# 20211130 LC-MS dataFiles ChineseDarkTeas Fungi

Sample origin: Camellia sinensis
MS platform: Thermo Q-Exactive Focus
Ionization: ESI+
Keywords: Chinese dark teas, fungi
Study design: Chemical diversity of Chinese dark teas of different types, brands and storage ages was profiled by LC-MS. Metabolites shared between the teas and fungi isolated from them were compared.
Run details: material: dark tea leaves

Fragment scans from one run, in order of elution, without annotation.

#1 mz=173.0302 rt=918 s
- large, above 30% of base peak: 122.0194	150.0143
- medium, 10-30%: 99.0034	132.0036
- small, below 10%: 80.9930	97.0078	100.1121	104.0087	173.0300

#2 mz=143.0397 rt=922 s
- large, above 30% of base peak: 56.9652	70.0127	79.0180	88.0233
- small, below 10%: 61.0075	85.0762	97.0078	114.1153	120.0238

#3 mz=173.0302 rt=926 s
- large, above 30% of base peak: 99.0034	122.0194	150.0143
- medium, 10-30%: 132.0037
- small, below 10%: 80.9926	97.0078	104.0086	126.9982	145.0354	173.0301

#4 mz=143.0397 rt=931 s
- large, above 30% of base peak: 56.9652	70.0127	79.0180	88.0233
- small, below 10%: 61.0075	114.1153	120.0240

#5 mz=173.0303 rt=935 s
- large, above 30% of base peak: 99.0034	122.0194	150.0143
- medium, 10-30%: 132.0038
- small, below 10%: 80.9926	97.0079	100.1120	104.0087	145.0352	173.0305

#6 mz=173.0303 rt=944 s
- large, above 30% of base peak: 122.0194	150.0145
- medium, 10-30%: 99.0034	132.0037
- small, below 10%: 80.9928	104.0090

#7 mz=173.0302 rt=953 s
- large, above 30% of base peak: 122.0195	150.0144
- medium, 10-30%: 99.0035	132.0036
- small, below 10%: 80.9928	97.0079	100.1123	104.0088	128.1434	173.0303

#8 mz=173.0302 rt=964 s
- large, above 30% of base peak: 122.0195	150.0144
- medium, 10-30%: 99.0035	132.0037
- small, below 10%: 80.9930	97.0077	100.1123	104.0087	145.0356	173.0299

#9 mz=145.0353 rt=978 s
- large, above 30% of base peak: 122.0194
- medium, 10-30%: 97.0078	121.9662
- small, below 10%: 62.9294	78.9971	81.0145	99.0034	100.1123	104.0085	145.0356

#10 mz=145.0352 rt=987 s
- large, above 30% of base peak: 122.0194
- medium, 10-30%: 97.0078	121.9663
- small, below 10%: 62.9294	78.9972	81.0145	99.0035	100.1123	104.0086	145.0356

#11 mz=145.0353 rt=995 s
- large, above 30% of base peak: 122.0194
- medium, 10-30%: 62.9294	97.0077	121.9663
- small, below 10%: 78.9970	81.0144	99.0033	100.1123	104.0086	145.0353

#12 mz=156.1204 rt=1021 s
- large, above 30% of base peak: 77.0418	105.0733	133.1044
- medium, 10-30%: 87.0626
- small, below 10%: 59.0316	75.0262	128.0891

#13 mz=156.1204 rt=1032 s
- large, above 30% of base peak: 77.0419	105.0732
- medium, 10-30%: 59.0316	133.1047
- small, below 10%: 52.8944	62.9901	75.0264	87.0626	93.0367	115.0946

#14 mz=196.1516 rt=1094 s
- large, above 30% of base peak: 91.0575	173.1359
- medium, 10-30%: 61.0108	73.0470	81.0700	105.0732	196.1527
- small, below 10%: 75.0262	93.0369	107.0524

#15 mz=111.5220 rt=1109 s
- large, above 30% of base peak: 88.0044	89.0020	98.0074	100.0111
- medium, 10-30%: 91.0062	97.0098
- small, below 10%: 67.9901	78.0406	95.9271

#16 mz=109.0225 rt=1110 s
- large, above 30% of base peak: 86.0066
- medium, 10-30%: 77.0012
- small, below 10%: 67.0545	67.9958	81.0701	95.0118

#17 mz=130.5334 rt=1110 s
- large, above 30% of base peak: 87.0042	113.9639
- medium, 10-30%: 77.9989
- small, below 10%: 68.9935	72.9371	90.9479	96.0095

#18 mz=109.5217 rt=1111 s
- large, above 30% of base peak: 87.0042
- medium, 10-30%: 74.9978	77.9990
- small, below 10%: 65.9925	68.9935	72.9374	86.0066	90.9481	96.0098	98.0139

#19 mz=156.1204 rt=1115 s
- large, above 30% of base peak: 77.0418	105.0732
- medium, 10-30%: 133.1051
- small, below 10%: 53.9866	59.0316	87.0624	93.0370	106.1171

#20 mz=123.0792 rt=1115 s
- large, above 30% of base peak: 82.0527	123.0804
- medium, 10-30%: 81.0701
- small, below 10%: 86.9861	118.1031

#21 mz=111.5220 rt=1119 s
- large, above 30% of base peak: 66.9409	76.9954	88.0043	89.0022	97.0097	100.0112	102.1254	106.8884

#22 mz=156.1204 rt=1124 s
- large, above 30% of base peak: 105.0732
- medium, 10-30%: 59.0316	77.0419	93.0366	133.1044
- small, below 10%: 75.0264	87.0625	115.0945	128.0893	137.8560

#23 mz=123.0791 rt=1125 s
- large, above 30% of base peak: 82.0527
- medium, 10-30%: 123.0803
- small, below 10%: 51.0375	71.9749	81.0698

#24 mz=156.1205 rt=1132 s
- large, above 30% of base peak: 77.0419	105.0732	133.1045
- medium, 10-30%: 59.0316
- small, below 10%: 52.0787	75.0263	87.0626	93.0370	115.0946	128.0885

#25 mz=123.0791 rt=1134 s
- large, above 30% of base peak: 82.0527
- medium, 10-30%: 123.0804
- small, below 10%: 81.0700

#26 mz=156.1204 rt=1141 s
- large, above 30% of base peak: 105.0732
- medium, 10-30%: 77.0419	133.1044
- small, below 10%: 59.0315	61.0103	75.0266	87.0624	93.0369	115.0946	128.0893

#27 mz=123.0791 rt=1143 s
- large, above 30% of base peak: 82.0527
- medium, 10-30%: 123.0801
- small, below 10%: 81.0700

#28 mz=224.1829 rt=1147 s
- large, above 30% of base peak: 91.0577	119.0889	132.9589	155.9750	200.9726	201.1672
- medium, 10-30%: 77.0418	113.9638	159.9692	177.9570

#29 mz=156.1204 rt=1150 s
- large, above 30% of base peak: 77.0419	105.0732
- medium, 10-30%: 93.0368	128.0893	133.1045
- small, below 10%: 59.0315	81.0004	87.0624	115.0938	156.1203

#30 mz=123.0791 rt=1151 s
- large, above 30% of base peak: 82.0527
- medium, 10-30%: 123.0802

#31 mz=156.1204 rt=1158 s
- large, above 30% of base peak: 77.0418	105.0732
- medium, 10-30%: 93.0368	128.0891	133.1044
- small, below 10%: 59.0316	62.9900	87.0626	98.0477	115.0939

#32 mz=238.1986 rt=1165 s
- large, above 30% of base peak: 91.0576	133.1045	215.1832
- medium, 10-30%: 59.0315	73.0470	75.0262	77.0418	93.0368	156.1209	238.1978

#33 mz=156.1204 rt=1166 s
- large, above 30% of base peak: 77.0420	105.0732	133.1046
- medium, 10-30%: 59.0316
- small, below 10%: 61.0108	62.9900	75.0261	87.0624	93.0371	128.0895

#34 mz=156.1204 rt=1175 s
- large, above 30% of base peak: 77.0419	105.0732	133.1045
- medium, 10-30%: 93.0368	128.0892
- small, below 10%: 59.0315	62.9901	87.0626	98.0476	115.0942

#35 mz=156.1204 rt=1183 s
- large, above 30% of base peak: 77.0419	105.0732
- medium, 10-30%: 93.0369	128.0894	133.1045
- small, below 10%: 59.0315	87.0625	98.0477	139.0746	156.1213

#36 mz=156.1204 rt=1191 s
- large, above 30% of base peak: 77.0419	105.0732
- medium, 10-30%: 93.0368	98.0478	128.0894	133.1046
- small, below 10%: 59.0315	87.0627	139.0742	156.1217

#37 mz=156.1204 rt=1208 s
- large, above 30% of base peak: 77.0418	105.0732
- medium, 10-30%: 59.0316	98.0475	133.1046	139.0742
- small, below 10%: 61.0568	75.0263	87.0625	93.0369

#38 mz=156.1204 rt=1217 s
- large, above 30% of base peak: 77.0419	105.0733
- medium, 10-30%: 93.0369	98.0477	128.0891	133.1046
- small, below 10%: 59.0315	62.9900	87.0628	139.0742

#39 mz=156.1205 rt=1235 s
- large, above 30% of base peak: 77.0419	105.0733
- medium, 10-30%: 98.0475	133.1044	139.0739
- small, below 10%: 59.0315	75.0263	87.0624	93.0366	115.0942

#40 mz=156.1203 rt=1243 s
- large, above 30% of base peak: 105.0732	133.1043
- medium, 10-30%: 77.0418	98.0475	139.0739
- small, below 10%: 57.0214	59.0314	75.0261	110.0711	116.9245

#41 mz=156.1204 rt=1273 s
- large, above 30% of base peak: 77.0419	105.0733
- medium, 10-30%: 59.0316	98.0476	133.1051	139.0742
- small, below 10%: 69.0448	75.0265	87.0626	97.0766

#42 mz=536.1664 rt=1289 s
- large, above 30% of base peak: 73.0471	91.0576	167.0560	299.0622	503.1075	519.1408	536.1677
- medium, 10-30%: 266.9991	283.0320	415.0374

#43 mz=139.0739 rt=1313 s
- large, above 30% of base peak: 98.0477
- medium, 10-30%: 57.0213
- small, below 10%: 58.0292	97.0760	98.0719	112.0505	122.0713	139.0748

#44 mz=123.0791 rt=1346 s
- large, above 30% of base peak: 82.0527
- medium, 10-30%: 123.0799

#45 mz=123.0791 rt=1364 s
- large, above 30% of base peak: 56.9652	79.0181	88.0234
- medium, 10-30%: 68.0118	70.0128	100.0245
- small, below 10%: 54.9633	59.0067	61.0079	82.0140

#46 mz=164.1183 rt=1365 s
- large, above 30% of base peak: 82.0139	100.0244
- medium, 10-30%: 118.0350
- small, below 10%: 58.9983	123.0402	164.1185

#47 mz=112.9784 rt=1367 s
- large, above 30% of base peak: 90.0009	99.0062
- medium, 10-30%: 71.9520
- small, below 10%: 61.9282	80.9957

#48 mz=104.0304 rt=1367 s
- large, above 30% of base peak: 60.9581	81.0144
- medium, 10-30%: 72.0093	90.0199
- small, below 10%: 82.9466

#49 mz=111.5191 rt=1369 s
- large, above 30% of base peak: 88.0044	89.0021	97.0098	98.0073	100.0108
- small, below 10%: 57.9351	67.9902	79.9968	84.9645	106.0151

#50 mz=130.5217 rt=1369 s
- large, above 30% of base peak: 85.0070	87.0042	113.9639	126.9722
- medium, 10-30%: 67.9351	76.0015	77.9988
- small, below 10%: 85.9454	94.0122	96.0092

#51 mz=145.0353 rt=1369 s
- large, above 30% of base peak: 121.9663	122.0194
- medium, 10-30%: 62.9294	78.9972
- small, below 10%: 60.9867	81.0143	97.0078	103.9556	104.0087	145.0354

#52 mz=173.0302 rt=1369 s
- large, above 30% of base peak: 122.0194	150.0144
- medium, 10-30%: 99.0034	104.0087	132.0037
- small, below 10%: 60.9869	78.9972	80.9928	97.0078	173.0306

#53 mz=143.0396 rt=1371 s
- large, above 30% of base peak: 70.0127	79.0180
- medium, 10-30%: 56.9652	88.0233
- small, below 10%: 61.0075	102.0340	120.0237

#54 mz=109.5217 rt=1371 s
- large, above 30% of base peak: 74.9977	87.0042
- medium, 10-30%: 65.9927	71.9403	77.9987	84.0030
- small, below 10%: 87.0708	89.9506	96.0095	98.0139

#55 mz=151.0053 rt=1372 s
- large, above 30% of base peak: 68.9523	82.0139	86.9928	100.0244	105.0033	128.0194
- medium, 10-30%: 68.9823	110.0088	146.0297
- small, below 10%: 118.0347

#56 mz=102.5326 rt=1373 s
- large, above 30% of base peak: 56.9652
- medium, 10-30%: 68.0118	79.0180	88.0232
- small, below 10%: 59.0036	59.0066	70.0128	77.0171

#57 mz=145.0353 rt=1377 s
- large, above 30% of base peak: 122.0194
- medium, 10-30%: 62.9293	97.0078	121.9663
- small, below 10%: 60.9868	78.9972	80.9927	99.0034	104.0086	145.0351

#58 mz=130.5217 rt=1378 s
- large, above 30% of base peak: 87.0042	113.9639
- medium, 10-30%: 77.9989	85.0070
- small, below 10%: 67.9350	68.9934	72.9372	90.9478	96.0094	126.9725

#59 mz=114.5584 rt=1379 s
- large, above 30% of base peak: 71.0293
- medium, 10-30%: 62.0240	80.0345
- small, below 10%: 53.0188	100.0247

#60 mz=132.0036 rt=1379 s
- large, above 30% of base peak: 88.0044	89.0019	97.0098	115.9642	122.0194
- medium, 10-30%: 98.0072	99.0033	100.0139
- small, below 10%: 116.9725	117.9598

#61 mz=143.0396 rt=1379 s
- large, above 30% of base peak: 56.9652	70.0127	79.0180
- medium, 10-30%: 88.0233
- small, below 10%: 61.0075	97.0077	102.0340	120.0237

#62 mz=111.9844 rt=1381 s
- large, above 30% of base peak: 89.0021	98.0074
- small, below 10%: 59.9306	70.9581	79.9964	88.9687	107.0129

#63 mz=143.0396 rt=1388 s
- large, above 30% of base peak: 70.0128	79.0180
- medium, 10-30%: 56.9652	88.0233
- small, below 10%: 61.0075	102.0339	120.0238

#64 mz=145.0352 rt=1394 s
- large, above 30% of base peak: 122.0193
- medium, 10-30%: 97.0077	121.9662
- small, below 10%: 60.9868	62.9294	78.9971	81.0143	99.0034	104.0086	145.0355

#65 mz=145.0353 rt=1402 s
- large, above 30% of base peak: 122.0194
- medium, 10-30%: 97.0078	121.9663
- small, below 10%: 62.9294	78.9973	80.9927	81.0144	99.0034	104.0086	145.0354

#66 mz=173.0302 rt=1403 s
- large, above 30% of base peak: 122.0194	150.0143
- medium, 10-30%: 99.0034	132.0036
- small, below 10%: 97.0078	104.0088	145.0354	148.9767	149.9797	173.0304

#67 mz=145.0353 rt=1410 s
- large, above 30% of base peak: 122.0194
- medium, 10-30%: 78.9973	121.9664
- small, below 10%: 60.9868	62.9294	80.9929	81.0144	97.0077	99.0033	104.0086

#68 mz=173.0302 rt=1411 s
- large, above 30% of base peak: 122.0194	132.0037	150.0143
- medium, 10-30%: 80.9929	99.0034
- small, below 10%: 60.9868	104.0086	140.1552

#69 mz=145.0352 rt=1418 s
- large, above 30% of base peak: 122.0194
- medium, 10-30%: 62.9294	81.0145	97.0078	121.9664
- small, below 10%: 60.9581	78.9972	99.0034	104.0086	145.0353

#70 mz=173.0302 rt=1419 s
- large, above 30% of base peak: 99.0034	122.0194	150.0143
- medium, 10-30%: 132.0036	173.0303
- small, below 10%: 80.9929	97.0078	104.0088	126.9982	145.0354

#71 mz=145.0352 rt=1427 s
- large, above 30% of base peak: 122.0194
- medium, 10-30%: 97.0077	121.9664
- small, below 10%: 60.9868	62.9294	78.9971	81.0145	90.0197	99.0033	145.0354

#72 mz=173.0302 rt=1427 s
- large, above 30% of base peak: 99.0035	122.0194	150.0144
- medium, 10-30%: 132.0037
- small, below 10%: 80.9928	97.0078	104.0089	126.9984	145.0357	173.0303

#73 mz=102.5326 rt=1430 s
- large, above 30% of base peak: 56.9652
- medium, 10-30%: 59.0067	68.0119	79.0182	88.0234
- small, below 10%: 70.0127	84.9953

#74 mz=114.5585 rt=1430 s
- large, above 30% of base peak: 71.0293
- medium, 10-30%: 62.0241	80.0345
- small, below 10%: 53.0188	58.9982	100.0247

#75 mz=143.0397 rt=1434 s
- large, above 30% of base peak: 56.9652	70.0127	79.0180
- small, below 10%: 61.0075	88.0233	102.0340

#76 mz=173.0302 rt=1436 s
- large, above 30% of base peak: 122.0194	150.0144
- medium, 10-30%: 99.0034	132.0036
- small, below 10%: 78.9974	80.9927	97.0078	104.0088	126.9983	173.0300

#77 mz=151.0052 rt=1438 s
- large, above 30% of base peak: 68.9523	86.9929	100.0245	105.0035	128.0194
- medium, 10-30%: 68.9823	82.0139	118.0351	123.0140	146.0299

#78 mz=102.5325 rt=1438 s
- large, above 30% of base peak: 56.9652
- medium, 10-30%: 59.0067	68.0117	79.0180
- small, below 10%: 70.0126	77.0170	88.0233

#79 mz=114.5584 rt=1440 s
- large, above 30% of base peak: 71.0293
- medium, 10-30%: 62.0241	80.0345
- small, below 10%: 100.0245

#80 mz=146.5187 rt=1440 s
- large, above 30% of base peak: 124.0152
- medium, 10-30%: 93.9842	102.9894	104.9081
- small, below 10%: 68.9591	78.9972	80.9930	111.9950	123.9644	142.0255

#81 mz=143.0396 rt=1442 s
- large, above 30% of base peak: 70.0127	79.0180
- medium, 10-30%: 56.9652
- small, below 10%: 61.0075	88.0233	102.0340	120.0237

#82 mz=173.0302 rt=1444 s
- large, above 30% of base peak: 122.0194	150.0144
- medium, 10-30%: 99.0034	132.0038
- small, below 10%: 78.9972	80.9928	97.0075	104.0086	126.9984	173.0306

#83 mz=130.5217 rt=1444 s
- large, above 30% of base peak: 85.0070	87.0041	113.9640
- medium, 10-30%: 67.9351	77.9989	126.9721
- small, below 10%: 71.9292	76.0018	94.0121	96.0094

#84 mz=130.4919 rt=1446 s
- large, above 30% of base peak: 85.0069	87.0042	113.9638
- medium, 10-30%: 67.9351	77.9990	126.9717
- small, below 10%: 51.9406	68.9523	76.0018	96.0091

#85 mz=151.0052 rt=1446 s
- large, above 30% of base peak: 68.9523	86.9928	100.0245	105.0034	128.0194
- medium, 10-30%: 68.9823	82.0139	110.0088	118.0350	146.0301

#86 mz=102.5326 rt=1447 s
- large, above 30% of base peak: 56.9652
- medium, 10-30%: 59.0066	68.0118	79.0180
- small, below 10%: 63.9841	70.0128	77.0170	88.0232

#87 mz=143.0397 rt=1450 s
- large, above 30% of base peak: 70.0127	79.0180
- medium, 10-30%: 56.9652	88.0233
- small, below 10%: 61.0074	97.0077	102.0340	120.0238

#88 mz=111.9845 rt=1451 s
- large, above 30% of base peak: 89.0020	98.0074
- medium, 10-30%: 79.9966
- small, below 10%: 56.0456	58.9098	59.9306	70.9581	107.0125

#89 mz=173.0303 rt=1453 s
- large, above 30% of base peak: 122.0194	150.0144
- medium, 10-30%: 99.0034	104.0088	132.0038
- small, below 10%: 80.9929	89.9400	131.9674	148.9769	149.9802

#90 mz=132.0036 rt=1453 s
- large, above 30% of base peak: 88.0045	89.0021	97.0091	99.0034	115.9644	122.0194
- medium, 10-30%: 98.0073	117.9596
- small, below 10%: 80.9930	107.0123

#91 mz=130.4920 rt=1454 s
- large, above 30% of base peak: 87.0042
- medium, 10-30%: 77.9989	113.9639
- small, below 10%: 68.9524	68.9936	72.9372	85.0070	90.9479	96.0094	126.9720

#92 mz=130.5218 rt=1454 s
- large, above 30% of base peak: 87.0042	113.9639
- medium, 10-30%: 77.9989
- small, below 10%: 68.9937	71.9295	72.9372	85.0070	90.9479	96.0095	126.9724

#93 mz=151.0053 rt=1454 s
- large, above 30% of base peak: 68.9523	86.9929	100.0245	105.0035	128.0194
- medium, 10-30%: 68.9823	82.0139	118.0350	123.0140	146.0300

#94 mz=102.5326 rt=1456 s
- large, above 30% of base peak: 56.9652
- medium, 10-30%: 68.0118	79.0181
- small, below 10%: 59.0066	68.0087	70.0129	77.0172	88.0230

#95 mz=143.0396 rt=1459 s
- large, above 30% of base peak: 70.0127	79.0180	88.0233
- medium, 10-30%: 56.9652	120.0237
- small, below 10%: 61.0074	78.9972	97.0078

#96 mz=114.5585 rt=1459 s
- large, above 30% of base peak: 71.0293
- medium, 10-30%: 62.0241	80.0345
- small, below 10%: 58.9982	82.0140	100.0244

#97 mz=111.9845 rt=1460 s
- large, above 30% of base peak: 89.0021	98.0074
- medium, 10-30%: 70.9580
- small, below 10%: 59.9306	70.9419	79.9968	104.0795

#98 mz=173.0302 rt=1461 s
- large, above 30% of base peak: 122.0194	150.0144
- medium, 10-30%: 99.0034	132.0038	149.9796
- small, below 10%: 80.9927	89.9401	104.0088	107.9506	148.9771

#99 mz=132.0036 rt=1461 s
- large, above 30% of base peak: 88.0044	89.0021	99.0034	115.9642	122.0194
- medium, 10-30%: 97.0089	98.0073	100.0138	117.9597
- small, below 10%: 72.9373

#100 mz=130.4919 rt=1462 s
- large, above 30% of base peak: 87.0042	113.9639
- medium, 10-30%: 77.9989
- small, below 10%: 68.9523	68.9935	72.9372	85.0070	90.9478	96.0094
